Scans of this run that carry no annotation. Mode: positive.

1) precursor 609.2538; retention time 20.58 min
(476.242,1915), (532.225,1949), (591.261,9999), (592.251,4006), (607.254,2198)

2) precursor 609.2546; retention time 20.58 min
(531.214,869), (550.889,975), (551.256,886), (559.251,922), (571.349,922),
(591.260,9999), (592.255,3510), (593.231,1081), (607.224,1099)

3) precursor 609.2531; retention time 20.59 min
(531.241,2108), (549.242,942), (559.216,792), (577.258,1271), (591.262,9999),
(592.253,4291), (592.322,1988), (593.284,972), (607.240,1196)

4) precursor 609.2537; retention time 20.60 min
(220.054,599), (531.240,1763), (531.293,808), (532.218,495), (550.284,512),
(559.235,1207), (560.234,452), (577.242,617), (591.256,9999), (591.377,1346),
(591.493,460), (592.257,3526), (592.378,1138), (593.268,955), (593.340,712),
(593.426,686), (597.577,426), (607.246,799), (607.291,539)

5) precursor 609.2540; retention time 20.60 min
(531.233,1461), (549.278,678), (550.254,574), (559.218,639), (591.258,9999),
(592.263,4017), (593.238,744), (607.228,685)

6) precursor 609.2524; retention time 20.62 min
(531.230,1602), (550.243,752), (559.242,885), (560.236,620), (591.257,9999),
(592.256,3937), (593.268,498)

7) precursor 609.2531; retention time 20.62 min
(531.231,1197), (549.244,504), (559.235,1118), (591.258,9999), (592.264,3424),
(593.268,703)

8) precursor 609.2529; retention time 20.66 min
(531.242,948), (559.235,944), (591.259,9999), (592.260,4206), (593.260,663)

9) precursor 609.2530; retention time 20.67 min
(531.237,1251), (550.254,572), (559.236,1020), (591.259,9999), (592.261,3426),
(593.261,701)

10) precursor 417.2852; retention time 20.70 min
(69.070,2170), (81.072,1175), (95.086,1315), (97.063,1117), (105.070,2463),
(109.102,967), (115.074,1154), (119.088,1037), (121.103,1213), (131.085,2527),
(133.101,2132), (145.101,9999), (147.118,1192), (149.135,930), (159.117,4724),
(173.132,4821), (179.112,1069), (187.149,1337), (201.164,1892), (257.228,3532),
(285.218,2871), (371.297,1662)

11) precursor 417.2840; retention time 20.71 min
(69.070,3320), (81.070,1826), (83.085,1426), (105.070,3850), (109.103,1764),
(115.077,1285), (119.086,1992), (131.085,3991), (133.104,1592), (145.102,9999),
(146.108,1322), (147.116,2226), (159.119,4682), (161.130,1608), (173.132,4890),
(187.146,1831), (201.163,2217), (257.227,3708), (285.220,4016), (303.229,1363),
(371.304,1691), (399.283,1717)

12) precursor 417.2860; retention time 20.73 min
(69.069,2824), (81.070,1478), (95.084,823), (105.070,2434), (109.101,1110),
(115.075,1133), (119.084,1538), (131.085,2839), (133.101,1638), (145.101,9999),
(147.115,2751), (149.132,855), (159.117,4941), (173.134,5546), (175.147,1037),
(187.147,1597), (201.163,2097), (257.226,3613), (285.219,3508), (303.231,1338),
(371.295,1747), (399.286,973)

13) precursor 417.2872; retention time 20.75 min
(69.069,3022), (81.070,1990), (105.070,2403), (107.085,1537), (109.101,1831),
(115.073,1372), (119.082,1243), (131.087,2201), (133.103,1997), (145.102,9999),
(146.105,1703), (147.118,2019), (159.117,4951), (161.131,1778), (173.133,5371),
(175.148,1529), (179.104,1892), (201.162,2012), (257.224,4384), (285.217,2351),
(303.226,1914), (371.305,1251)

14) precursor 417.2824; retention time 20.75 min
(69.070,2788), (81.070,1183), (105.070,2151), (109.101,1183), (131.088,2218),
(133.100,1483), (145.100,9999), (146.102,1734), (147.115,2114), (159.116,4411),
(173.132,4521), (174.137,1011), (175.149,1170), (179.105,845), (187.152,1286),
(188.155,833), (193.124,845), (201.163,1666), (257.225,2414), (285.220,3730),
(286.226,833), (371.295,1280)

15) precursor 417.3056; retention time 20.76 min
(69.069,3008), (97.066,1194), (105.070,2746), (109.103,1373), (123.114,1104),
(131.086,1957), (145.101,9999), (146.105,1346), (147.116,2666), (159.116,4658),
(173.133,5527), (175.112,1481), (175.149,1095), (187.142,1921), (201.163,1858),
(257.224,4235), (267.207,1113), (285.223,4004), (286.220,1365), (303.236,1481),
(371.306,2154), (399.288,2118)

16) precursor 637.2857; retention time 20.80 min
(147.118,912), (208.134,860), (337.012,930), (393.096,1053), (525.157,1368),
(525.219,1298), (581.247,9999), (581.365,2720), (582.251,4493), (583.242,1229)

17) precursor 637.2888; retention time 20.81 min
(393.093,865), (525.184,2287), (581.245,9999), (582.248,3667)

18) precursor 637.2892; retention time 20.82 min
(169.130,582), (393.080,684), (525.172,1378), (526.178,929), (581.240,9999),
(582.252,3510)

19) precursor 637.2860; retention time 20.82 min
(337.017,596), (393.093,1062), (525.190,1929), (581.241,9999), (582.242,3878),
(582.359,953), (583.263,758), (605.458,596)

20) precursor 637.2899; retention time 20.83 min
(393.087,430), (525.171,1394), (526.171,632), (581.239,9999), (582.247,2334),
(582.321,1351)

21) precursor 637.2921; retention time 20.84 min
(393.078,440), (525.186,796), (581.242,7397), (582.250,1731), (637.299,9999)

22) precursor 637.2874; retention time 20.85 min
(141.065,791), (393.104,981), (525.184,1550), (526.207,1978), (581.246,9999),
(582.242,4432), (582.314,2280)

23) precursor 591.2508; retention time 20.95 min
(333.212,449), (532.226,495), (555.509,541), (591.256,9999)

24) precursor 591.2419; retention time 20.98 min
(135.124,9999), (589.233,9829)

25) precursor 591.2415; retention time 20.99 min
(589.243,9999)

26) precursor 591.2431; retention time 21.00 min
(181.124,8387), (223.155,8065), (260.266,8387), (589.251,9999)

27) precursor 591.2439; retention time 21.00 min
(313.254,9999)

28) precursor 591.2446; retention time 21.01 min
(590.296,182), (591.135,189), (591.256,9999)

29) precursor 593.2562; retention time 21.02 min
(219.180,530), (533.277,590), (591.257,9999)

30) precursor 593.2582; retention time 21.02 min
(93.071,712), (533.233,1306), (591.256,9999)

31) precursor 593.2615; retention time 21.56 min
(593.272,9999)

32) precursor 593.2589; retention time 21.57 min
(93.086,2850), (533.241,9999), (533.365,3198), (534.265,4188), (534.326,2850)

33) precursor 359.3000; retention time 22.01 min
(57.069,700), (67.055,2315), (69.070,1705), (71.086,9613), (72.091,754),
(81.070,3762), (83.084,3850), (85.101,9999), (86.103,673), (95.085,7460),
(97.099,2790), (99.118,1221), (109.101,4577), (110.104,637), (111.113,1876),
(113.132,1239), (123.116,1894), (123.152,610), (125.127,879), (137.132,1194),
(267.268,2414), (341.307,1418)

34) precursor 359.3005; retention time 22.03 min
(67.053,2219), (69.070,1363), (71.085,9999), (72.087,1054), (81.071,3659),
(83.085,2932), (85.099,7494), (95.085,8310), (95.121,697), (96.089,1078),
(97.101,3320), (99.117,800), (109.101,2663), (110.105,808), (111.116,1672),
(123.117,2734), (137.131,1102), (151.147,626), (267.268,2464), (268.285,650),
(285.276,1450), (341.309,2020)

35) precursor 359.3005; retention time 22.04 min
(57.069,756), (67.053,3132), (69.069,1797), (71.086,9979), (72.086,948),
(75.043,948), (81.069,4836), (83.086,3523), (85.100,9999), (95.086,9965),
(97.101,4443), (99.116,1932), (109.102,5600), (111.118,3017), (113.129,842),
(123.114,2296), (137.131,1605), (267.268,1733), (268.293,763), (285.271,870),
(341.299,1291), (342.302,670)

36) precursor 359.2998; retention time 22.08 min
(67.054,1875), (69.070,1867), (71.085,8705), (72.090,965), (75.043,770),
(81.069,3991), (83.085,3899), (85.101,9999), (86.104,1035), (95.085,8808),
(96.088,1214), (97.101,2389), (99.120,1922), (109.102,5141), (110.104,638),
(111.114,1393), (123.116,2241), (137.130,1097), (151.151,817), (267.279,1448),
(285.274,864), (341.303,1540)

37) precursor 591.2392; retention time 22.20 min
(259.207,9366), (260.212,5641), (312.274,6914), (313.272,9999), (314.280,7555),
(333.245,8192), (533.252,5212), (589.290,6598)

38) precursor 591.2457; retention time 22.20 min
(82.078,324), (259.201,519), (259.253,519), (313.267,641), (333.228,373),
(559.222,305), (591.253,9999)

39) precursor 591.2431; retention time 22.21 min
(93.073,3167), (121.097,3104), (135.143,3167), (147.111,6087), (203.176,3354),
(241.193,4535), (259.205,9999), (260.221,4222), (293.156,3230), (313.277,8384),
(333.263,3975), (528.924,3104), (531.204,3788)

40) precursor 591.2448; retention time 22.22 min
(231.213,9663), (259.211,5510), (313.272,9999), (333.234,4492), (531.228,6440),
(559.237,7628), (589.474,4237), (589.559,5083)

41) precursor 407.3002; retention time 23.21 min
(91.059,514), (93.069,722), (95.048,613), (95.084,504), (107.084,2522),
(121.066,623), (123.040,485), (133.100,2632), (135.120,2442), (161.098,1760),
(179.106,9999), (180.108,1810), (197.114,950), (229.215,544)

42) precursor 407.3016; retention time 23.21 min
(93.068,984), (107.086,1003), (121.069,548), (123.117,308), (125.060,308),
(133.101,2639), (135.118,1188), (136.119,320), (137.090,301), (161.098,2129),
(162.096,1022), (179.107,9999), (180.110,978), (197.117,381), (229.215,314)

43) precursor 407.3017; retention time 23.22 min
(93.071,575), (105.079,352), (107.084,1892), (121.063,894), (133.102,2661),
(135.118,1675), (136.121,417), (161.098,2580), (179.105,9999), (180.108,1317),
(197.118,542), (229.226,374)

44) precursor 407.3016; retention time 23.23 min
(91.052,296), (93.073,467), (107.085,2175), (108.092,427), (121.068,604),
(133.100,2335), (135.119,1241), (151.110,843), (161.096,3291), (162.100,461),
(179.107,9999), (180.113,1258), (197.118,746)

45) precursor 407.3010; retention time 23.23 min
(93.068,915), (107.085,2237), (108.088,293), (109.105,761), (119.081,381),
(121.063,710), (133.101,2365), (133.144,334), (135.115,1296), (151.109,509),
(161.100,1610), (162.100,381), (179.108,9999), (180.109,1167), (197.120,504),
(211.196,257), (229.214,360)

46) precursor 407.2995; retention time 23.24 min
(91.054,384), (93.070,818), (105.073,344), (107.046,211), (107.087,1814),
(121.067,320), (123.044,263), (133.100,1258), (134.102,231), (135.116,1283),
(161.096,2445), (162.102,368), (179.107,9999), (180.109,793), (197.117,664),
(229.214,279)

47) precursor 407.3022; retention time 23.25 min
(79.054,350), (93.072,625), (94.074,292), (107.087,1640), (119.084,368),
(121.065,567), (133.101,1711), (134.107,292), (135.122,1015), (151.125,395),
(161.097,2446), (162.105,355), (179.107,9999), (180.115,833), (197.119,590),
(229.202,341)

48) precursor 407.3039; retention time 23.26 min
(93.069,1127), (95.050,257), (105.068,392), (107.086,1344), (121.061,649),
(133.104,2195), (134.107,262), (135.116,1097), (151.111,247), (161.097,2300),
(179.107,9999), (180.110,1228), (197.111,559), (229.221,292)

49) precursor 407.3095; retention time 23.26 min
(91.055,464), (93.070,1261), (107.086,1683), (108.094,348), (121.060,784),
(133.100,2447), (135.116,1540), (136.131,361), (137.067,368), (161.099,1894),
(162.098,498), (179.108,9999), (180.109,2208), (197.116,423), (229.223,368),
(405.364,355)

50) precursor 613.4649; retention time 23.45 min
(81.067,5313), (95.081,4304), (107.090,4368), (109.105,4809), (123.115,3923),
(149.137,3227), (161.132,3543), (255.194,3543), (261.232,8163), (262.233,4113),
(295.205,3354), (335.256,9999), (336.261,5631), (337.282,8290), (395.332,3100),
(404.353,3100), (504.374,4177), (543.526,3227), (595.481,6581)

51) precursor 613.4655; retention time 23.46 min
(81.069,3352), (93.071,3999), (95.086,3646), (109.098,7292), (145.102,3410),
(147.118,4411), (149.137,5353), (163.136,3116), (234.184,3057), (241.202,4646),
(245.207,3410), (259.205,4823), (315.266,3410), (333.221,6880), (335.256,9999),
(336.249,3410), (337.275,6114), (517.391,4176), (543.416,3293), (595.458,8586),
(596.449,3057), (596.543,4176)

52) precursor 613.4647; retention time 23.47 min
(67.052,3428), (109.101,2855), (147.122,2713), (259.210,4046), (261.223,5236),
(262.223,2333), (279.219,2762), (283.234,2427), (335.250,9999), (336.251,3619),
(337.278,6998), (477.355,2951), (489.375,2762), (521.451,2333), (539.439,2618),
(595.485,3619), (596.473,3379)

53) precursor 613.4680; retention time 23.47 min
(81.074,700), (109.100,649), (121.101,659), (123.120,619), (133.096,558),
(143.087,608), (145.102,527), (159.115,801), (161.129,740), (241.189,679),
(259.209,1085), (261.217,1664), (276.234,639), (317.166,568), (333.244,537),
(335.261,3205), (336.255,1359), (337.267,1034), (517.399,619), (539.441,923),
(595.482,903), (613.477,9999)

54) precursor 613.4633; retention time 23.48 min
(67.054,3460), (81.068,4050), (95.087,2278), (107.083,2953), (109.099,2868),
(121.105,2615), (149.130,2320), (153.156,2658), (173.132,3460), (231.213,3079),
(243.208,2784), (245.223,2235), (253.180,2278), (261.218,3712), (262.218,3375),
(335.256,9999), (336.262,2361), (337.275,4050), (338.367,2953), (475.359,2742),
(477.361,2530), (595.468,5736)

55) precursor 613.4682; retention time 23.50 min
(81.065,3403), (93.068,3772), (95.086,3980), (119.088,3038), (121.101,2618),
(149.136,3299), (161.134,3980), (213.153,2671), (241.182,3038), (259.192,4763),
(261.218,8115), (320.047,2722), (333.239,3195), (334.237,4555), (335.250,9999),
(337.269,4188), (521.446,3666), (595.489,6439), (596.478,4816)

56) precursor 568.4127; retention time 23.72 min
(93.068,1964), (105.070,2206), (107.087,1590), (119.086,4482), (121.102,2206),
(131.086,1722), (133.101,4250), (135.116,1974), (145.101,4541), (146.108,1893),
(147.117,1993), (159.116,2658), (171.116,1822), (173.135,2033), (175.148,3615),
(197.133,1621), (209.128,1943), (211.147,2367), (338.259,9999), (339.258,2939),
(430.321,1803), (476.374,3654)

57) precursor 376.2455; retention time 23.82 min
(147.143,2920), (209.127,3862), (292.202,3366), (293.191,9999), (302.184,5642),
(302.220,5990), (303.236,2623)

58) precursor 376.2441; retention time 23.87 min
(209.126,7132), (219.116,4338), (292.201,9560), (293.195,9115), (302.174,9999),
(302.239,6248), (303.186,4338)

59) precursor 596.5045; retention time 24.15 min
(62.059,971), (127.119,536), (228.152,453), (280.261,9999), (281.265,1915),
(281.310,1739), (282.300,638), (298.279,7641), (299.274,2368), (340.286,490),
(358.326,638), (536.497,2822), (537.515,1175), (538.529,463)

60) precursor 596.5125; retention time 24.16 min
(108.084,384), (280.263,9999), (281.265,1493), (281.339,635), (298.274,7333),
(298.363,665), (299.274,1870), (300.286,554), (308.291,495), (340.266,370),
(536.510,4043), (536.673,414), (537.503,784), (576.640,399)

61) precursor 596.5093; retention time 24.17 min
(62.063,463), (280.264,9999), (281.266,1566), (298.274,9457), (298.339,1859),
(299.273,2556), (300.345,446), (301.293,446), (307.236,487), (308.285,568),
(312.320,430), (334.842,438), (536.494,2491), (537.503,779), (537.567,861),
(538.535,519)

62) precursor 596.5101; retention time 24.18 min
(46.009,471), (69.093,511), (135.127,378), (280.264,9999), (281.264,2274),
(282.266,564), (298.274,8529), (299.276,2042), (299.339,583), (300.278,352),
(308.306,338), (340.285,557), (536.509,3056), (537.511,928)

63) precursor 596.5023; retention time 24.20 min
(62.062,501), (125.076,282), (280.264,9999), (281.265,2016), (298.272,8300),
(299.276,1509), (300.288,628), (308.302,438), (327.317,294), (340.283,622),
(536.501,2944), (537.512,1561), (538.519,323)

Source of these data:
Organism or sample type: Eremophila battii
MS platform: micrOTOF-Q II
Material: leaf extract
Phylogenetic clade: h12
Setting: eremean
Title: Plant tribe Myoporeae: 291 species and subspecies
